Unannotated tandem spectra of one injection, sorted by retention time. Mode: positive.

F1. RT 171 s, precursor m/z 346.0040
94.9857 | 500;
97.0703 | 1105;
99.0946 | 1158;
99.9547 | 1368;
101.9548 | 869;
102.9276 | 263;
111.0866 | 895;
112.0977 | 10000;
113.1148 | 421;
117.9504 | 1263;
118.0135 | 237;
131.9920 | 974;
133.9846 | 842;
173.0605 | 1079;
257.8648 | 421;
258.0241 | 4211;
259.0399 | 921;
272.9291 | 184;
300.0145 | 816;
300.2794 | 289;
301.8025 | 132;
302.0078 | 8369;
302.8690 | 237;
303.0151 | 4526;
303.3510 | 342;
311.7303 | 132

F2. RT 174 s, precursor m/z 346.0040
95.0513 | 1772;
97.0788 | 1477;
98.0788 | 3840;
99.9533 | 1393;
111.0844 | 2700;
112.0974 | 10000;
113.1005 | 6538;
114.9968 | 2152;
116.9839 | 1266;
125.9776 | 1013;
132.9724 | 1561;
133.9829 | 1857;
144.9420 | 295;
145.9875 | 1055;
169.9632 | 1393;
258.0297 | 4558;
263.9958 | 1898;
275.2160 | 422;
284.0227 | 1309;
300.0219 | 2532;
302.0226 | 8774;
302.2808 | 675;
303.0129 | 928;
303.2353 | 464;
304.0121 | 1224;
306.3091 | 801;
312.0381 | 717;
346.0090 | 2869

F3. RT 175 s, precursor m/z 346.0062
97.0705 | 1746;
97.9545 | 709;
98.0875 | 164;
99.0946 | 618;
102.9665 | 673;
112.0125 | 273;
112.0950 | 10000;
117.8570 | 273;
127.9903 | 345;
144.1661 | 200;
256.7274 | 309;
257.0160 | 218;
258.0238 | 1200;
267.3052 | 145;
274.0993 | 964;
274.9281 | 473;
301.6820 | 109;
302.0190 | 5127;
304.0427 | 691;
317.0757 | 582;
338.1747 | 182

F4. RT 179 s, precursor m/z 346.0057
95.0517 | 1940;
97.0712 | 5361;
99.9427 | 1179;
111.0791 | 1940;
112.0960 | 4944;
112.9844 | 456;
114.9687 | 1027;
115.9797 | 1027;
179.9303 | 1141;
248.0042 | 912;
257.9277 | 608;
258.0335 | 2091;
259.0323 | 989;
260.2434 | 304;
272.0890 | 304;
278.2526 | 380;
283.1543 | 1368;
286.0258 | 532;
294.8492 | 342;
302.0190 | 10000;
302.7169 | 494;
302.9171 | 532;
303.0190 | 3879;
304.7841 | 228;
305.0397 | 723;
321.9562 | 646;
342.1732 | 837;
344.2672 | 760

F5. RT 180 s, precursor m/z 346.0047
97.0701 | 2163;
99.0884 | 1348;
111.0901 | 1254;
112.0189 | 188;
112.0992 | 5645;
112.9824 | 1097;
113.0993 | 1442;
113.9612 | 1536;
114.9801 | 470;
116.9477 | 1223;
142.9674 | 753;
146.9594 | 1066;
250.8248 | 533;
258.0258 | 4734;
259.0247 | 1129;
271.1620 | 502;
301.7484 | 251;
302.0164 | 10000;
302.2723 | 502;
303.0210 | 1066;
305.1118 | 407;
305.2563 | 439;
309.3490 | 1191

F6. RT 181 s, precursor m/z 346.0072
87.8939 | 292;
97.0829 | 1287;
98.9786 | 1287;
99.0807 | 1345;
99.9419 | 936;
110.9329 | 702;
111.0982 | 2544;
112.0326 | 936;
112.0935 | 4153;
114.9304 | 1228;
116.9843 | 1433;
128.9751 | 643;
132.9464 | 1462;
133.9820 | 818;
145.9833 | 1316;
155.0657 | 965;
222.0531 | 468;
258.0281 | 1550;
289.2541 | 877;
300.0178 | 1871;
302.0260 | 10000;
302.7542 | 380;
303.0270 | 3772;
303.3306 | 351

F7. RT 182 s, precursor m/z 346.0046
97.0061 | 172;
97.0628 | 489;
97.9411 | 489;
99.0829 | 1235;
100.0906 | 977;
111.0830 | 2903;
112.1018 | 2529;
114.0920 | 144;
115.9693 | 1063;
116.9701 | 776;
134.9296 | 690;
137.0432 | 517;
146.8836 | 747;
157.0026 | 920;
160.9721 | 948;
174.0122 | 977;
190.0033 | 1035;
251.0196 | 776;
258.0360 | 1149;
258.9517 | 201;
263.0609 | 460;
276.0367 | 920;
287.1926 | 1293;
302.0181 | 10000;
303.0118 | 1407;
305.9502 | 374;
324.0958 | 661

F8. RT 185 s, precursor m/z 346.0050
89.9335 | 1328;
97.0696 | 3008;
98.0774 | 1211;
111.0876 | 5352;
112.0935 | 9922;
114.9739 | 1797;
115.9756 | 1484;
117.9922 | 1680;
126.9941 | 2188;
141.9916 | 1953;
142.9827 | 1328;
148.9774 | 1797;
149.8317 | 1016;
157.0104 | 1602;
229.9988 | 2188;
258.0257 | 4805;
259.0266 | 1758;
261.0317 | 1562;
302.0170 | 10000;
302.2058 | 859;
302.6987 | 664;
302.8315 | 1484;
303.0231 | 1602;
303.8298 | 742

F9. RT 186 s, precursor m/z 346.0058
95.0526 | 709;
97.0732 | 2269;
100.9481 | 1525;
111.0885 | 1560;
112.0981 | 10000;
131.9614 | 390;
136.0510 | 1702;
149.9802 | 886;
203.0257 | 780;
255.3116 | 1277;
256.0343 | 1809;
258.0267 | 1525;
259.0382 | 1525;
299.0462 | 567;
301.7229 | 497;
301.8283 | 815;
302.0192 | 9360;
303.0288 | 1525;
303.1624 | 958;
304.0950 | 213;
307.2290 | 1312

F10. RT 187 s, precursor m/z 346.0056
82.9400 | 988;
97.0721 | 3821;
98.0835 | 1115;
99.0880 | 1465;
112.0934 | 10000;
113.1164 | 255;
114.9618 | 1370;
115.8636 | 1274;
115.9684 | 2039;
258.0174 | 2292;
259.0211 | 3250;
271.2325 | 828;
290.6848 | 510;
300.0121 | 350;
302.0125 | 8564;
302.1855 | 1274;
303.0254 | 2102;
332.9362 | 1115

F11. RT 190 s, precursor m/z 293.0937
106.0564 | 2825;
114.0565 | 8779;
132.0580 | 10000;
133.9654 | 2825;
160.0590 | 3435;
249.9144 | 1603;
257.1333 | 458;
268.9558 | 687

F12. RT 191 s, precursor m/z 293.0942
101.0382 | 1656;
102.0492 | 4268;
114.0480 | 10000;
115.9587 | 2357;
132.0661 | 5542;
133.0721 | 2421;
133.9676 | 3057;
149.0177 | 1528;
160.0604 | 3313;
161.0352 | 2739;
184.9095 | 2676

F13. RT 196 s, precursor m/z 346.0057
95.0240 | 560;
97.0671 | 6362;
98.0735 | 1360;
99.0740 | 1960;
102.9789 | 1801;
107.9557 | 560;
109.9660 | 1160;
111.0941 | 1360;
112.0997 | 10000;
112.9517 | 640;
113.0977 | 1680;
126.0008 | 1400;
131.9982 | 2040;
156.9998 | 840;
167.9931 | 1680;
198.9998 | 1479;
258.0216 | 680;
259.0132 | 1040;
284.0183 | 1400;
302.0137 | 8359;
303.0264 | 4280;
309.0356 | 640;
330.0976 | 1920;
346.0086 | 3040

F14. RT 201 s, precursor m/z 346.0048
65.9059 | 1315;
96.9932 | 588;
97.0675 | 1349;
97.9641 | 969;
98.0716 | 831;
101.9596 | 1522;
111.0912 | 3979;
112.1025 | 4741;
113.1438 | 900;
124.9566 | 1937;
125.9577 | 1246;
131.9889 | 1454;
148.0031 | 1281;
155.9869 | 1315;
182.0182 | 1107;
258.0233 | 3044;
259.0233 | 1418;
284.0341 | 692;
300.7219 | 554;
302.0095 | 10000;
304.8950 | 623

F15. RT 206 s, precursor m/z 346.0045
96.9553 | 1086;
97.0679 | 1421;
98.0784 | 947;
99.0940 | 1949;
100.9441 | 1058;
101.9784 | 864;
111.0860 | 4038;
112.0990 | 3594;
113.0979 | 1895;
117.9492 | 446;
130.9687 | 1115;
146.0363 | 975;
160.1607 | 585;
167.0878 | 279;
214.0287 | 668;
258.0361 | 2952;
259.0751 | 390;
262.0274 | 864;
285.0150 | 696;
302.0177 | 10000;
303.0336 | 1643;
303.1593 | 418;
303.6709 | 279;
305.3276 | 167;
324.9016 | 1309

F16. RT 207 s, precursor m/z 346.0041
95.0521 | 1416;
97.0803 | 405;
98.9274 | 1127;
99.0829 | 2168;
99.9354 | 1011;
101.9658 | 1185;
108.9505 | 1300;
111.0849 | 3149;
111.9684 | 925;
112.0966 | 10000;
112.9745 | 867;
116.9483 | 1185;
130.9687 | 1011;
136.9780 | 723;
172.0266 | 983;
209.9449 | 1156;
214.1194 | 491;
258.0387 | 1214;
260.1147 | 1243;
261.0253 | 1503;
285.0211 | 867;
287.0524 | 1011;
300.0464 | 520;
301.0460 | 1214;
302.0298 | 5405;
303.0129 | 1735;
336.1398 | 1011;
344.0070 | 1156

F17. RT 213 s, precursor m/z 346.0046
76.0720 | 686;
97.0815 | 2166;
98.0761 | 1769;
99.0897 | 4224;
99.9765 | 1191;
111.0874 | 2311;
112.0982 | 4043;
115.9786 | 1805;
117.9443 | 1263;
119.9773 | 1553;
127.9833 | 1300;
133.9611 | 1769;
136.9694 | 1191;
143.0782 | 1553;
146.0313 | 1155;
187.9855 | 1516;
205.2410 | 541;
258.0281 | 5850;
259.0119 | 433;
261.0131 | 1841;
289.0363 | 1011;
290.2083 | 1191;
300.8550 | 1227;
301.0243 | 1119;
302.0176 | 10000;
303.0181 | 2671;
306.1777 | 541;
346.0065 | 1407

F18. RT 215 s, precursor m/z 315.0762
144.0201 | 2857;
150.9454 | 10000;
313.3735 | 2572

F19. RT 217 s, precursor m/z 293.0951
102.0539 | 5117;
113.8976 | 747;
113.9764 | 862;
114.0464 | 1954;
115.9520 | 2700;
132.0570 | 9771;
133.8994 | 460;
133.9609 | 1552;
134.0401 | 1724;
148.9694 | 1207;
160.0661 | 4368;
182.9098 | 1552;
248.0925 | 2988;
293.0917 | 10000

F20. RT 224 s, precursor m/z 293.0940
102.0499 | 3726;
114.0825 | 3464;
115.0548 | 2418;
132.0601 | 10000;
138.0322 | 1242;
160.0661 | 2418

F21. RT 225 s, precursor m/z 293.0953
86.0550 | 2615;
110.0662 | 2744;
114.0550 | 1765;
115.9646 | 3987;
132.0663 | 10000;
133.9604 | 1372;
160.0591 | 8237

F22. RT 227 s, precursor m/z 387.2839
95.0754 | 2076;
97.0590 | 7073;
98.0719 | 3490;
109.0429 | 4811;
113.0996 | 3774;
119.9404 | 5851;
129.0444 | 4718;
144.8964 | 3397;
160.1230 | 3681;
218.2355 | 2546;
271.1944 | 10000;
272.2023 | 2736;
346.0108 | 3302;
355.0505 | 2831

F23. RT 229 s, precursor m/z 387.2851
97.0641 | 2783;
99.0947 | 1615;
101.0567 | 1581;
109.0561 | 3918;
129.0640 | 1512;
145.0994 | 1134;
216.1364 | 1512;
289.2039 | 1031;
305.0307 | 1272;
324.0553 | 1443;
353.0124 | 1203;
361.8598 | 1375;
363.2200 | 1237;
384.9673 | 859;
387.2849 | 10000

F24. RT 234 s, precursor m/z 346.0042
95.0541 | 745;
97.0680 | 1556;
102.9589 | 580;
105.0231 | 844;
111.0839 | 1490;
112.1064 | 1937;
112.9834 | 331;
113.1237 | 431;
113.9571 | 497;
114.9604 | 679;
115.9712 | 596;
118.9897 | 480;
131.9924 | 762;
146.9817 | 927;
155.9940 | 580;
157.0162 | 546;
211.8333 | 265;
256.8578 | 166;
258.0237 | 1010;
259.0347 | 795;
260.0011 | 811;
300.0096 | 546;
302.0129 | 10000;
303.0204 | 994;
304.0165 | 629;
305.1283 | 182;
327.2222 | 795;
344.0333 | 364

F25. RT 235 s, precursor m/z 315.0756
314.7882 | 803;
315.0771 | 10000;
315.5575 | 1111

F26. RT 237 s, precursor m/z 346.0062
97.0673 | 1509;
97.9620 | 925;
99.0974 | 1095;
101.9447 | 292;
111.1138 | 1849;
112.0983 | 7397;
112.9889 | 925;
116.0192 | 292;
117.9781 | 803;
127.9732 | 876;
134.9983 | 997;
258.0398 | 1825;
259.0212 | 827;
299.7168 | 900;
299.8495 | 195;
301.8921 | 146;
302.0207 | 10000;
302.6797 | 170;
303.0401 | 754;
304.0276 | 1071;
343.7271 | 292;
343.8428 | 632

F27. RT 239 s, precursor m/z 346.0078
97.0724 | 2113;
111.0829 | 1444;
111.9550 | 282;
112.0963 | 10000;
113.1167 | 563;
128.9882 | 1302;
132.9769 | 1936;
145.0139 | 1162;
155.9900 | 1197;
228.2867 | 916;
257.7625 | 669;
257.8894 | 458;
258.0241 | 3979;
284.0203 | 880;
300.0281 | 775;
301.8522 | 387;
302.0176 | 9966;
303.0313 | 2922;
303.3698 | 739;
306.9418 | 986;
325.8975 | 493

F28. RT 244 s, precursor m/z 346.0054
96.9537 | 2289;
97.0666 | 2710;
98.0743 | 2048;
103.0484 | 2771;
109.0817 | 2108;
111.0875 | 2350;
112.0085 | 723;
112.1038 | 7891;
113.0935 | 2469;
114.9564 | 1265;
115.9684 | 3252;
124.0909 | 2529;
131.9592 | 2469;
134.0135 | 723;
141.1012 | 1747;
156.0795 | 1385;
161.0867 | 482;
199.0161 | 1445;
256.7943 | 1445;
258.0410 | 4158;
259.0474 | 2048;
286.9869 | 1626;
300.6771 | 844;
301.8123 | 1445;
302.0244 | 10000;
302.8472 | 1265;
303.0184 | 4397;
307.9073 | 723

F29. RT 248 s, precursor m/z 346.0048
97.0726 | 3267;
99.8507 | 484;
100.9303 | 1169;
111.0819 | 1532;
112.0946 | 7461;
116.9481 | 1411;
148.9926 | 1492;
155.9961 | 1089;
157.0471 | 323;
162.9799 | 968;
186.0508 | 1290;
256.0290 | 605;
258.0284 | 7822;
258.2357 | 282;
291.0877 | 443;
299.0402 | 2339;
300.0131 | 1250;
302.0183 | 10000;
302.2238 | 565;
302.7603 | 645;
303.0331 | 1854

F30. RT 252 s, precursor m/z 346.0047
98.0734 | 864;
98.8668 | 641;
99.0984 | 1532;
99.9338 | 864;
100.9468 | 1115;
101.9561 | 1421;
111.0827 | 1560;
112.1041 | 6880;
116.0059 | 1086;
116.1190 | 195;
116.9432 | 306;
117.0861 | 334;
133.9900 | 780;
144.1821 | 362;
172.9996 | 975;
242.9977 | 1142;
258.0454 | 1923;
277.0961 | 306;
284.2935 | 919;
300.8112 | 446;
301.8635 | 362;
302.0125 | 10000;
303.0143 | 1588;
303.8874 | 641;
304.9927 | 1226;
327.9009 | 1058;
346.0068 | 1449

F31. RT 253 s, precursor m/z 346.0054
95.0530 | 2147;
99.0873 | 2147;
110.9469 | 1978;
111.1102 | 2373;
111.9709 | 1978;
112.1041 | 10000;
114.9277 | 2712;
116.9747 | 1299;
117.1011 | 565;
130.9546 | 1808;
145.0159 | 2598;
150.9822 | 2712;
156.9981 | 2373;
233.7807 | 1921;
258.0253 | 3503;
259.0255 | 1921;
261.8263 | 396;
264.9789 | 1412;
266.9202 | 1017;
285.0243 | 2712;
302.0471 | 4124;
303.0237 | 5986;
304.0353 | 2712;
305.1136 | 565;
318.8513 | 1752

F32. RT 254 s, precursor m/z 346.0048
97.0733 | 3604;
97.9649 | 1879;
102.9459 | 1371;
107.1303 | 1472;
111.0885 | 8882;
112.1038 | 8022;
113.1071 | 1879;
114.9348 | 1879;
118.1431 | 305;
212.0166 | 2437;
258.0335 | 3757;
259.0164 | 2133;
263.2463 | 1117;
280.9886 | 914;
285.0107 | 1625;
300.0125 | 2335;
301.8037 | 406;
302.0206 | 10000;
303.0223 | 4365;
304.0460 | 2183;
319.1980 | 305;
323.9403 | 558;
328.9851 | 1523;
342.1000 | 812

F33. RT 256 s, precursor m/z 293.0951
84.0130 | 747;
114.0556 | 2471;
114.9543 | 632;
115.0512 | 2815;
115.9553 | 2126;
132.0623 | 10000;
133.9732 | 1207;
151.9736 | 1840;
160.0565 | 2471

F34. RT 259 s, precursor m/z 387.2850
97.0605 | 2050;
98.0585 | 914;
109.0797 | 173;
133.0971 | 1136;
150.9738 | 914;
209.9126 | 839;
271.1973 | 1111;
286.1259 | 790;
301.8700 | 1506;
355.0052 | 839;
356.0428 | 1160;
385.3213 | 395;
387.2876 | 10000

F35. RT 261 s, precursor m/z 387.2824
50.9982 | 762;
95.0816 | 2666;
97.0638 | 4761;
109.0603 | 10000;
120.9552 | 4190;
191.0812 | 476;
253.1846 | 4381;
254.7410 | 762;
271.0984 | 1714;
271.2079 | 2380;
272.2123 | 4954;
289.1750 | 762;
323.9934 | 2477;
331.0521 | 2953;
337.0078 | 6478;
342.0011 | 3904;
355.0179 | 3428;
355.1842 | 1143;
371.0196 | 1619;
371.9982 | 3524;
375.0292 | 3142;
385.2740 | 1143

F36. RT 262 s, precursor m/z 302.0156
95.0893 | 2500;
102.0898 | 10000;
110.1030 | 2273;
123.1072 | 2216

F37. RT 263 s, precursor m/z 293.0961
101.0362 | 1508;
102.0552 | 8174;
114.0502 | 10000;
115.9572 | 5557;
129.0656 | 3491;
130.1736 | 1587;
132.0630 | 6270;
133.9664 | 4443;
135.8585 | 2620;
160.0948 | 873;
243.8617 | 1666;
247.0854 | 3491

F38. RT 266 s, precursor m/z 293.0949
96.0346 | 1349;
102.0594 | 4285;
114.0518 | 6587;
115.9511 | 2063;
117.9523 | 2937;
132.0710 | 4841;
133.0623 | 2698;
160.0586 | 10000;
293.0939 | 5479

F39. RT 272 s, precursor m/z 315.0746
109.2822 | 2188;
251.0795 | 10000

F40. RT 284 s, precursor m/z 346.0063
97.0693 | 6118;
99.0893 | 1987;
107.1302 | 280;
110.8466 | 373;
111.0317 | 435;
112.0082 | 621;
112.0993 | 6616;
112.9352 | 621;
113.0351 | 745;
114.1021 | 994;
114.9610 | 466;
115.9767 | 1180;
128.9460 | 745;
129.0910 | 1615;
129.9992 | 963;
130.9709 | 1460;
132.9774 | 1087;
143.9608 | 1118;
172.0213 | 1211;
246.2522 | 745;
258.0255 | 2856;
260.0104 | 1118;
277.0500 | 1149;
283.8808 | 341;
284.0102 | 1025;
300.0142 | 1180;
302.0192 | 10000;
317.0803 | 341

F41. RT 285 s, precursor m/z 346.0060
95.0514 | 1147;
96.9517 | 880;
97.0729 | 1974;
99.0828 | 1040;
101.9764 | 746;
102.9776 | 1093;
111.0902 | 1974;
112.0907 | 2585;
113.0985 | 2107;
114.0572 | 427;
114.9645 | 960;
115.9679 | 1200;
118.0070 | 933;
131.9734 | 1173;
136.0563 | 987;
145.9902 | 1387;
146.0513 | 906;
148.9865 | 560;
158.0068 | 906;
158.9475 | 1013;
174.0035 | 1013;
258.0244 | 1520;
259.0344 | 1573;
259.2606 | 427;
285.2860 | 587;
302.0121 | 10000;
303.0220 | 4160;
318.0839 | 560

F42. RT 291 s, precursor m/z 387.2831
95.0530 | 1526;
97.0536 | 10000;
105.0626 | 4492;
111.0601 | 3389;
119.0811 | 7456;
259.1924 | 4492;
265.1190 | 2203;
271.1994 | 8052;
296.0845 | 1102;
297.0399 | 2373;
324.9773 | 2881;
331.9777 | 1356;
345.8725 | 1610;
346.0526 | 1356;
354.0941 | 4067;
369.2657 | 2457;
371.0119 | 2203

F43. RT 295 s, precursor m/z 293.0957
76.9380 | 471;
102.0495 | 2529;
102.8559 | 647;
114.0529 | 4058;
114.8475 | 471;
115.9576 | 2118;
132.0646 | 6763;
133.9591 | 1530;
160.0609 | 10000;
206.2641 | 2354;
264.7115 | 1353;
283.9688 | 2412

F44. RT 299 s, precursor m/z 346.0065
96.9925 | 172;
97.0661 | 1996;
99.0222 | 644;
99.1059 | 1866;
110.1034 | 1052;
111.0847 | 729;
112.0925 | 3799;
114.9627 | 472;
128.9514 | 837;
134.0249 | 279;
136.9632 | 172;
143.9751 | 944;
144.8467 | 215;
144.9221 | 236;
145.0050 | 580;
155.9671 | 729;
169.0054 | 580;
257.0434 | 236;
257.7161 | 322;
258.0435 | 300;
259.0173 | 708;
262.1004 | 236;
276.8308 | 193;
301.8477 | 279;
302.0157 | 10000;
303.0190 | 2617;
326.8852 | 751;
337.1099 | 193

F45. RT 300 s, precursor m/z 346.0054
97.0667 | 1992;
97.9595 | 1365;
98.9115 | 627;
112.0971 | 10000;
113.1166 | 1882;
113.9549 | 480;
115.9742 | 1033;
132.9791 | 849;
140.9870 | 1255;
144.9819 | 1882;
146.9551 | 1512;
258.0178 | 1365;
287.1417 | 443;
301.8142 | 443;
302.0199 | 5645;
302.7372 | 701;
303.0302 | 1476;
304.0161 | 1882;
306.0903 | 1218;
346.0013 | 2030

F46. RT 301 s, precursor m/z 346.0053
95.0587 | 1025;
96.9679 | 352;
97.0682 | 5098;
98.0711 | 1763;
99.0750 | 1538;
101.9662 | 1186;
111.0861 | 4680;
112.1000 | 10000;
114.0128 | 545;
114.9314 | 1827;
115.9816 | 1538;
116.9397 | 897;
117.0459 | 192;
133.9868 | 1315;
145.9903 | 1025;
159.0211 | 1089;
178.7941 | 1315;
258.0314 | 2886;
259.0108 | 1475;
261.0480 | 513;
284.0417 | 352;
292.9684 | 1731;
299.0482 | 673;
300.1277 | 1250;
302.0135 | 7373;
337.0632 | 417

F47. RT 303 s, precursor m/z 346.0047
97.0932 | 2079;
98.0732 | 2698;
99.0874 | 5059;
112.0919 | 10000;
113.0997 | 3708;
114.0992 | 3147;
128.0767 | 1124;
133.9449 | 506;
145.9810 | 2023;
176.9640 | 2191;
258.0208 | 5898;
259.0090 | 2079;
261.0040 | 2079;
301.7774 | 562;
302.0105 | 8652;
303.0293 | 3091;
303.9447 | 1461;
310.0222 | 1742;
346.0054 | 1124

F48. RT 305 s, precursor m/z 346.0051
99.0829 | 1603;
101.9515 | 1350;
111.0857 | 4346;
112.0957 | 8271;
113.0992 | 1772;
113.9806 | 3628;
140.9719 | 1603;
143.9858 | 1898;
152.9960 | 633;
157.0087 | 1603;
162.0129 | 548;
214.0372 | 1984;
215.0419 | 1393;
258.0358 | 2279;
259.0233 | 1519;
300.0237 | 1266;
301.8607 | 970;
302.0192 | 10000;
303.0517 | 3250;
304.0209 | 1898;
308.9107 | 1182;
312.9321 | 1603;
314.3247 | 548;
322.1370 | 295;
326.1017 | 1477;
331.1656 | 1730

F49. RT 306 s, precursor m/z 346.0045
97.0661 | 2119;
98.0768 | 1134;
99.9676 | 1224;
102.0548 | 1522;
111.0922 | 5254;
112.1032 | 4836;
113.1018 | 2418;
114.9616 | 1313;
127.9794 | 1075;
129.9884 | 806;
147.9665 | 895;
220.0923 | 358;
258.0327 | 2568;
259.0383 | 1313;
268.1990 | 895;
284.0403 | 687;
293.7954 | 1702;
293.9143 | 239;
296.0319 | 627;
300.0251 | 1134;
300.9268 | 358;
302.0111 | 10000;
302.1227 | 895;
302.2108 | 687;
303.1176 | 1045;
304.0324 | 895;
344.4161 | 298;
346.0092 | 836

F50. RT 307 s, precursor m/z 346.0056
94.0580 | 609;
95.0590 | 1246;
97.0702 | 3906;
98.0761 | 1357;
102.9707 | 1053;
111.0831 | 1053;
111.9876 | 1080;
112.0999 | 10000;
113.0893 | 1801;
117.9464 | 1440;
136.0604 | 693;
215.8410 | 277;
256.8420 | 637;
283.9033 | 886;
286.2589 | 748;
302.0219 | 5708;
309.3268 | 720;
338.1982 | 831;
340.8435 | 443

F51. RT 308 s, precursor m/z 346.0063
97.0730 | 3860;
98.0813 | 2791;
99.0834 | 2094;
100.0960 | 1907;
111.0854 | 2465;
112.0972 | 10000;
114.9251 | 1116;
124.9809 | 2094;
130.9518 | 2047;
131.9629 | 1721;
133.9798 | 1302;
140.9258 | 605;
142.9604 | 977;
145.9856 | 1581;
148.9906 | 2000;
151.9926 | 2233;
156.9987 | 1116;
258.0301 | 6606;
259.0353 | 1581;
261.0190 | 1442;
285.0323 | 2279;
285.3380 | 930;
287.8854 | 1209;
302.0182 | 9165;
303.0229 | 2512;
303.7253 | 512;
304.0465 | 372;
346.0112 | 3069

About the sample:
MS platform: micrOTOF-Q II
Study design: Cells infected with SARS-CoV-2 are studied by metabolomics and lipidomics using HPLC-MS to find biomarkers of the inflammatory condition.
Run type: blank
Study: Study on the metabolomics and lipidomics approach of cells infected by SARS-CoV-2 virus
